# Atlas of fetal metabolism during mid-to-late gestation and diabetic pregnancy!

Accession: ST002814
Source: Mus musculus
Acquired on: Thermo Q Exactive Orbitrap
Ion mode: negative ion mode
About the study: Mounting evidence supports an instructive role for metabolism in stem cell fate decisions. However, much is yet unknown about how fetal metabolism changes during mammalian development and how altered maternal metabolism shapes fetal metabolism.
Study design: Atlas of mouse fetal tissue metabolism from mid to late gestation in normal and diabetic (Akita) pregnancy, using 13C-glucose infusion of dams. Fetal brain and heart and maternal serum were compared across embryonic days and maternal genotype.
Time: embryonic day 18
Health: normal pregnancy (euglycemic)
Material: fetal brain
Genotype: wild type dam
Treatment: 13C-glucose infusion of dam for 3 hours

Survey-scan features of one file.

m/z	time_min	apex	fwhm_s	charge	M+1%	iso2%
167.052	0.38	2.1e4	28	-	-	-
216.853	0.38	1.2e4	14	-	-	-
184.989	0.61	2.8e4	20	-	-	-
166.078	0.61	2.4e4	20	-	-	-
106.040	0.78	2.2e4	34	-	-	-
183.028	0.84	9.3e4	34	-	-	-
182.988	0.84	9.2e4	17	-	-	-
185.026	0.84	3.2e4	27	-	-	-
166.109	0.84	2.8e4	24	-	-	-
166.075	0.95	3.2e4	34	-	-	-
165.998	1.01	2.4e4	17	-	-	-
182.935	1.12	1.2e5	61	-	-	-
166.029	1.12	3.3e4	47	-	-	-
94.991	1.12	1.4e4	17	-	-	-
343.063	1.18	2.2e4	51	-	-	-
166.060	1.24	2.2e4	58	-	-	-
154.946	1.24	1.9e4	65	-	-	-
184.937	1.24	1.4e4	24	-	-	-
411.089	1.24	1.2e4	51	-	-	-
182.931	1.35	3.9e4	33	-	-	-
184.989	1.35	3.1e4	13	-	-	-
166.078	1.35	3.0e4	20	-	-	-
569.263	1.40	1.8e5	12	-	-	-
183.028	1.40	1.0e5	37	-	-	-
747.516	1.45	2.1e5	21	1	50	-
746.511	1.45	2.0e5	24	-	-	-
883.532	1.45	2.0e5	18	1	59	-
810.528	1.45	1.4e5	15	1	54	-
182.937	1.45	1.2e5	31	-	-	-
485.995	1.45	1.1e5	21	-	-	-
857.517	1.45	9.9e4	18	-	-	-
832.512	1.45	8.9e4	24	-	-	-
788.513	1.45	8.7e4	27	-	-	-
882.526	1.45	8.2e4	24	-	-	-
760.513	1.45	6.7e4	24	-	-	-
557.503	1.45	5.7e4	18	-	-	-
772.528	1.45	5.4e4	21	-	-	-
428.207	1.45	4.8e4	30	-	-	-
773.534	1.45	4.7e4	27	-	-	-
395.389	1.45	3.9e4	30	-	-	-
846.585	1.49	1.8e5	30	1	49	-
255.186	1.49	1.8e5	18	-	-	-
121.321	1.49	1.7e5	24	-	-	-
255.274	1.49	1.6e5	21	-	-	-
547.325	1.49	1.6e5	21	-	-	-
870.583	1.49	1.5e5	24	-	-	-
840.537	1.49	1.4e5	15	1	52	-
816.538	1.49	1.3e5	30	1	58	-
547.413	1.49	1.2e5	24	-	-	-
485.575	1.49	1.2e5	33	-	-	-
182.989	1.49	1.1e5	34	-	-	-
283.314	1.49	1.1e5	24	-	-	-
283.136	1.49	1.1e5	18	-	-	-
88.061	1.49	1.1e5	18	-	-	-
367.357	1.49	9.5e4	21	-	-	-
637.305	1.49	9.3e4	24	-	-	-
359.144	1.49	9.0e4	18	-	-	-
255.337	1.49	8.8e4	24	-	-	-
892.570	1.49	8.6e4	24	1	50	-
814.522	1.49	7.7e4	24	-	-	-
547.611	1.49	7.7e4	27	-	-	-
722.512	1.49	7.6e4	24	-	-	-
716.522	1.49	7.1e4	27	-	-	-
91.175	1.49	7.0e4	24	-	-	-
864.539	1.49	6.6e4	24	-	-	-
341.269	1.49	5.8e4	24	-	-	-
183.010	1.49	5.6e4	12	-	-	-
88.285	1.49	4.4e4	27	-	-	-
90.952	1.49	4.0e4	15	-	-	-
184.893	1.49	3.6e4	88	-	-	-
293.179	1.54	2.1e5	24	-	-	-
336.326	1.54	1.9e5	24	-	-	-
279.233	1.54	1.7e5	24	-	-	-
326.269	1.54	1.6e5	24	-	-	-
738.492	1.54	1.6e5	21	-	-	-
509.288	1.54	1.5e5	21	-	-	-
555.271	1.54	1.3e5	21	-	-	-
486.567	1.54	1.3e5	21	-	-	-
485.385	1.54	1.2e5	24	-	-	-
485.135	1.54	1.1e5	27	-	-	-
485.422	1.54	1.1e5	21	-	-	-
183.030	1.54	1.0e5	55	-	-	-
182.992	1.54	9.7e4	24	-	-	-
341.178	1.54	9.5e4	15	-	-	-
280.299	1.54	9.4e4	18	-	-	-
331.264	1.54	8.6e4	24	-	-	-
391.248	1.54	8.4e4	18	-	-	-
182.899	1.54	8.4e4	21	-	-	-
295.123	1.54	7.5e4	12	-	-	-
278.198	1.54	7.2e4	15	-	-	-
421.225	1.54	7.0e4	24	-	-	-
345.129	1.54	6.5e4	15	-	-	-
136.821	1.54	6.4e4	15	-	-	-
184.956	1.54	6.3e4	18	-	-	-
255.176	1.54	6.1e4	18	-	-	-
91.242	1.54	6.1e4	24	-	-	-
307.264	1.54	5.7e4	21	-	-	-
121.572	1.54	5.6e4	21	-	-	-
485.434	1.54	5.5e4	30	-	-	-
88.172	1.54	5.4e4	15	-	-	-
313.078	1.54	3.8e4	21	-	-	-
91.287	1.54	3.6e4	30	-	-	-
85.171	1.54	3.2e4	27	-	-	-
213.185	1.59	1.9e5	15	-	-	-
469.248	1.59	1.9e5	21	-	-	-
297.243	1.59	1.9e5	21	1	19	-
280.285	1.59	1.8e5	24	-	-	-
484.988	1.59	1.7e5	21	-	-	-
310.311	1.59	1.7e5	24	-	-	-
280.326	1.59	1.6e5	27	-	-	-
269.212	1.59	1.5e5	18	-	-	-
283.390	1.59	1.2e5	21	-	-	-
421.154	1.59	1.2e5	18	-	-	-
311.295	1.59	1.1e5	24	-	-	-
88.061	1.59	1.0e5	18	-	-	-
267.092	1.59	1.0e5	18	-	-	-
299.259	1.59	9.0e4	21	-	-	-
343.158	1.59	8.8e4	18	-	-	-
362.236	1.59	8.1e4	21	-	-	-
346.176	1.59	7.8e4	18	-	-	-
388.252	1.59	5.4e4	21	-	-	-
774.542	1.59	5.4e4	33	-	-	-
433.154	1.59	5.1e4	24	-	-	-
241.180	1.59	5.0e4	15	-	-	-
297.279	1.59	5.0e4	24	-	-	-
327.163	1.59	4.4e4	18	-	-	-
70.816	1.59	2.9e4	15	-	-	-
70.066	1.64	1.9e5	24	-	-	-
185.154	1.64	1.8e5	18	-	-	-
239.059	1.64	1.7e5	24	-	-	-
285.222	1.64	1.6e5	21	-	-	-
340.248	1.64	1.6e5	21	-	-	-
271.227	1.64	1.4e5	21	-	-	-
298.238	1.64	1.3e5	21	-	-	-
357.300	1.64	1.0e5	24	-	-	-
265.108	1.64	9.5e4	21	-	-	-
248.079	1.64	8.8e4	15	-	-	-
244.137	1.64	8.7e4	12	-	-	-
871.466	1.64	7.9e4	12	-	-	-
91.176	1.64	6.3e4	21	-	-	-
483.273	1.64	5.8e4	12	-	-	-
251.201	1.64	5.2e4	27	-	-	-
259.246	1.64	4.8e4	18	-	-	-
307.275	1.64	4.5e4	18	-	-	-
368.262	1.64	4.3e4	27	-	-	-
524.277	1.69	2.1e5	24	1	29	-
294.243	1.69	1.9e5	24	-	-	-
412.188	1.69	1.9e5	21	1	27	-
500.277	1.69	1.5e5	18	-	-	-
619.287	1.69	1.3e5	21	-	-	-
269.139	1.69	1.2e5	21	-	-	-
276.233	1.69	1.2e5	21	-	-	-
341.280	1.69	1.2e5	24	-	-	-
198.185	1.69	1.1e5	18	-	-	-
253.144	1.69	1.0e5	15	-	-	-
524.298	1.69	8.6e4	21	-	-	-
280.219	1.69	8.3e4	21	-	-	-
571.287	1.69	8.0e4	15	-	-	-
211.133	1.69	7.5e4	21	-	-	-
270.207	1.69	6.6e4	18	-	-	-
462.298	1.69	6.3e4	18	-	-	-
322.238	1.69	6.2e4	24	-	-	-
428.184	1.69	6.0e4	18	-	-	-
377.267	1.69	5.5e4	24	-	-	-
344.280	1.69	5.5e4	21	-	-	-
556.278	1.69	3.5e4	21	-	-	-
326.233	1.74	1.9e5	21	-	-	-
599.319	1.74	1.1e5	24	-	-	-
155.106	1.74	1.0e5	15	-	-	-
306.207	1.74	7.6e4	21	-	-	-
464.314	1.74	7.6e4	21	-	-	-
324.217	1.74	6.1e4	15	-	-	-
199.133	1.74	5.4e4	15	-	-	-
305.223	1.74	4.5e4	15	-	-	-
244.118	1.74	4.2e4	24	-	-	-
210.149	1.74	4.1e4	15	-	-	-
580.324	1.74	3.9e4	15	-	-	-
201.149	1.74	2.5e4	18	-	-	-
409.235	1.79	1.4e5	24	-	-	-
436.282	1.79	1.3e5	21	-	-	-
763.559	1.79	7.4e4	27	-	-	-
184.133	1.79	5.4e4	18	-	-	-
450.262	1.79	5.4e4	15	-	-	-
435.251	1.79	5.2e4	18	-	-	-
798.542	1.79	4.0e4	15	-	-	-
344.243	1.79	3.0e4	12	-	-	-
242.175	1.84	1.8e5	12	-	-	-
170.117	1.84	1.7e5	33	-	-	-
528.293	1.84	1.6e5	18	1	22	-
148.951	1.84	1.5e5	27	-	-	-
182.897	1.84	1.3e5	53	-	-	-
277.156	1.84	8.7e4	12	-	-	-
465.144	1.84	8.1e4	15	-	-	-
213.014	1.84	6.4e4	12	-	-	-
187.096	1.84	6.2e4	21	-	-	-
185.117	1.84	5.2e4	21	-	-	-
200.092	1.84	4.4e4	12	-	-	-
257.139	1.84	3.9e4	22	-	-	-
156.102	1.84	3.8e4	24	-	-	-
232.068	1.89	1.4e5	12	-	-	-
514.283	1.89	1.3e5	12	-	-	-
243.171	1.89	1.3e5	12	-	-	-
156.026	1.89	9.3e4	9	-	-	-
186.149	1.89	8.1e4	9	-	-	-
173.117	1.89	7.7e4	24	-	-	-
916.469	1.89	7.3e4	18	2	116	-
903.963	1.89	7.1e4	12	-	-	-
213.022	1.89	4.8e4	12	-	-	-
246.080	1.89	4.8e4	12	-	-	-
145.122	1.89	4.6e4	12	-	-	-
169.086	1.89	3.4e4	21	-	-	-
99.044	1.89	3.0e4	28	-	-	-
243.087	1.89	2.7e4	44	-	-	-
229.155	1.95	1.9e5	9	-	-	-
213.160	1.95	1.6e5	12	-	-	-
188.038	1.95	1.3e5	9	-	-	-
171.101	1.95	1.2e5	21	-	-	-
228.160	1.95	8.9e4	12	-	-	-
145.086	1.95	7.6e4	9	-	-	-
159.101	1.95	6.9e4	18	-	-	-
185.027	1.95	6.7e4	22	-	-	-
164.977	1.95	5.9e4	12	-	-	-
127.075	1.95	5.5e4	12	-	-	-
183.102	1.95	5.4e4	15	-	-	-
201.112	1.95	3.8e4	18	-	-	-
227.092	1.95	3.4e4	34	-	-	-
186.076	1.95	2.6e4	28	-	-	-
197.081	1.95	2.6e4	18	-	-	-
159.065	2.00	2.0e5	12	-	-	-
200.128	2.00	1.6e5	12	-	-	-
214.144	2.00	9.3e4	9	-	-	-
157.086	2.00	7.7e4	15	-	-	-
173.081	2.00	7.6e4	25	-	-	-
226.108	2.00	6.2e4	28	-	-	-
189.112	2.00	6.2e4	9	-	-	-
157.049	2.00	5.6e4	330	-	-	-
185.081	2.00	5.5e4	35	-	-	-
184.097	2.00	5.5e4	9	-	-	-
218.048	2.00	5.4e4	18	-	-	-
233.102	2.00	5.2e4	18	-	-	-
201.076	2.00	4.5e4	44	-	-	-
213.077	2.00	4.5e4	28	-	-	-
170.081	2.00	4.4e4	50	-	-	-
241.144	2.00	4.1e4	18	-	-	-
205.107	2.00	3.7e4	9	-	-	-
152.070	2.00	3.7e4	21	-	-	-
175.096	2.00	3.7e4	16	-	-	-
215.092	2.00	3.5e4	44	-	-	-
113.059	2.00	3.3e4	35	-	-	-
235.121	2.00	3.2e4	22	-	-	-
155.070	2.00	3.0e4	31	-	-	-
217.107	2.00	2.6e4	22	-	-	-
192.065	2.04	1.2e5	22	-	-	-
140.070	2.04	7.2e4	68	-	-	-
184.060	2.04	6.7e4	56	-	-	-
156.065	2.04	4.8e4	35	-	-	-
182.930	2.04	4.0e4	157	-	-	-
187.060	2.04	2.9e4	58	-	-	-
116.927	2.10	8.2e4	47	-	-	-
118.050	2.10	5.2e4	71	-	-	-
220.064	2.10	5.0e4	25	-	-	-
201.124	2.10	4.2e4	51	-	-	-
310.129	2.10	3.3e4	35	-	-	-
188.092	2.15	1.1e5	65	1	11	-
145.049	2.15	1.0e5	55	-	-	-
113.023	2.15	6.1e4	51	-	-	-
139.006	2.15	3.4e4	113	-	-	-
102.063	2.15	3.3e4	80	-	-	-
208.027	2.15	3.2e4	26	-	-	-
280.209	2.15	2.3e4	23	-	-	-
168.057	2.15	1.9e4	250	-	-	-
159.029	2.15	1.9e4	29	-	-	-
151.039	2.15	1.6e4	52	-	-	-
192.102	2.15	1.5e4	19	-	-	-
91.021	2.20	1.4e5	26	-	-	-
242.006	2.20	1.0e5	22	-	-	-
665.300	2.20	6.2e4	16	1	38	-
165.055	2.20	3.8e4	32	-	-	-
206.021	2.20	3.8e4	22	-	-	-
253.086	2.20	2.7e4	281	-	-	-
214.987	2.20	2.4e4	16	-	-	-
103.075	2.20	2.1e4	26	-	-	-
268.071	2.20	1.9e4	72	-	-	-
256.988	2.20	1.9e4	19	-	-	-
160.024	2.20	1.4e4	117	-	-	-
178.050	2.26	1.6e5	45	-	-	-
182.954	2.26	8.3e4	53	-	-	-
158.081	2.26	8.0e4	55	-	-	-
184.967	2.26	6.0e4	77	-	-	-
166.032	2.26	2.8e4	26	-	-	-
343.063	2.26	2.7e4	94	-	-	-
209.044	2.26	2.4e4	45	-	-	-
171.113	2.26	2.3e4	29	-	-	-
266.010	2.26	2.3e4	78	-	-	-
184.968	2.26	1.7e4	39	-	-	-
78.957	2.26	1.3e4	16	-	-	-
271.075	2.26	1.3e4	35	-	-	-
74.023	2.26	1.2e4	19	-	-	-
271.094	2.26	1.2e4	26	-	-	-
296.082	2.31	6.2e4	39	-	-	-
206.138	2.31	2.6e4	29	-	-	-
186.112	2.36	1.2e5	59	1	9	-
188.034	2.36	3.5e4	42	-	-	-
138.940	2.36	2.5e4	91	-	-	-
88.003	2.36	1.2e4	107	-	-	-
121.015	2.42	6.9e4	19	-	-	-
121.023	2.42	6.4e4	13	-	-	-
166.076	2.42	3.5e4	48	-	-	-
727.371	2.42	3.1e4	22	1	39	-
355.097	2.42	3.0e4	78	-	-	-
121.021	2.42	2.6e4	32	-	-	-
149.026	2.42	2.6e4	39	-	-	-
277.059	2.47	5.1e4	32	-	-	-
411.188	2.47	4.1e4	33	-	-	-
127.050	2.47	3.0e4	39	-	-	-
77.038	2.47	1.7e4	33	-	-	-
279.056	2.47	1.6e4	29	-	-	-
325.065	2.47	1.5e4	29	-	-	-
188.985	2.53	2.0e5	16	-	-	-
176.038	2.53	1.6e5	46	1	11	-
304.078	2.53	1.2e5	33	1	15	-
121.013	2.53	9.9e4	33	-	-	-
272.018	2.53	3.5e4	75	-	-	-
285.072	2.53	2.0e4	33	-	-	-
121.018	2.53	1.7e4	33	-	-	-
479.213	2.53	1.4e4	26	-	-	-
121.040	2.58	1.7e5	33	-	-	-
312.010	2.58	3.5e4	72	-	-	-
99.007	2.58	3.2e4	56	-	-	-
421.168	2.58	2.1e4	94	-	-	-
125.049	2.58	1.2e4	19	-	-	-
127.014	2.58	1.1e4	78	-	-	-
121.039	2.63	1.5e5	19	-	-	-
121.042	2.63	1.0e5	19	-	-	-
121.064	2.63	6.5e4	29	-	-	-
232.118	2.63	6.0e4	52	-	-	-
120.994	2.63	5.7e4	19	-	-	-
204.912	2.63	2.7e4	85	-	-	-
121.034	2.63	2.1e4	36	-	-	-
263.064	2.63	2.1e4	33	-	-	-
105.935	2.63	2.1e4	72	-	-	-
182.947	2.63	2.0e4	126	-	-	-
452.170	2.63	1.5e4	36	-	-	-
253.080	2.63	1.5e4	62	-	-	-
128.070	2.63	1.2e4	42	-	-	-
277.119	2.63	1.2e4	65	-	-	-
208.064	2.68	8.2e4	46	-	-	-
377.141	2.68	5.1e4	104	-	-	-
116.958	2.68	5.0e4	309	-	-	-
436.102	2.68	2.1e4	26	-	-	-
146.027	2.68	1.9e4	36	-	-	-
114.935	2.68	1.6e4	81	-	-	-
174.022	2.68	1.1e4	29	-	-	-
151.050	2.74	1.6e5	30	1	7	-
242.982	2.74	7.6e4	43	-	-	-
290.029	2.74	4.5e4	82	-	-	-
130.930	2.74	2.4e4	94	-	-	-
121.032	2.74	2.4e4	46	-	-	-
210.080	2.74	2.0e4	272	-	-	-
316.044	2.74	1.7e4	69	-	-	-
114.018	2.74	1.3e4	88	-	-	-
709.015	2.74	1.3e4	16	-	-	-
377.982	2.74	1.2e4	33	-	-	-
260.928	2.74	1.2e4	53	-	-	-
222.914	2.74	1.1e4	33	-	-	-
233.102	2.74	1.1e4	62	-	-	-
250.036	2.80	1.4e5	104	-	-	-
210.007	2.80	7.0e4	36	-	-	-
188.938	2.80	5.9e4	75	-	-	-
231.134	2.80	3.3e4	62	-	-	-
156.942	2.80	2.6e4	72	-	-	-
199.017	2.80	2.5e4	27	-	-	-
166.060	2.80	2.1e4	40	-	-	-
121.047	2.80	1.9e4	29	-	-	-
209.089	2.80	1.7e4	75	-	-	-
248.079	2.80	1.7e4	101	-	-	-
206.046	2.85	1.6e5	104	1	6	-
113.034	2.85	1.4e5	27	-	-	-
197.022	2.85	4.2e4	36	-	-	-
220.935	2.85	4.0e4	110	-	-	-
278.114	2.85	2.4e4	56	-	-	-
206.949	2.85	2.1e4	75	-	-	-
144.011	2.85	2.1e4	40	-	-	-
100.021	2.85	2.0e4	56	-	-	-
211.037	2.85	1.8e4	36	-	-	-
358.880	2.85	1.5e4	78	-	-	-
367.977	2.85	1.5e4	24	-	-	-
231.077	2.85	1.4e4	23	-	-	-
122.966	2.91	8.5e4	164	-	-	-
177.022	2.91	7.0e4	33	-	-	-
121.015	2.91	4.8e4	23	-	-	-
140.977	2.91	3.6e4	85	-	-	-
361.045	2.91	3.3e4	56	-	-	-
215.046	2.91	3.2e4	104	-	-	-
235.953	2.91	3.0e4	72	-	-	-
184.990	2.91	2.6e4	23	-	-	-
320.895	2.91	2.5e4	91	-	-	-
228.931	2.91	2.4e4	72	-	-	-
137.034	2.91	2.4e4	97	-	-	-
166.078	2.91	2.3e4	23	-	-	-
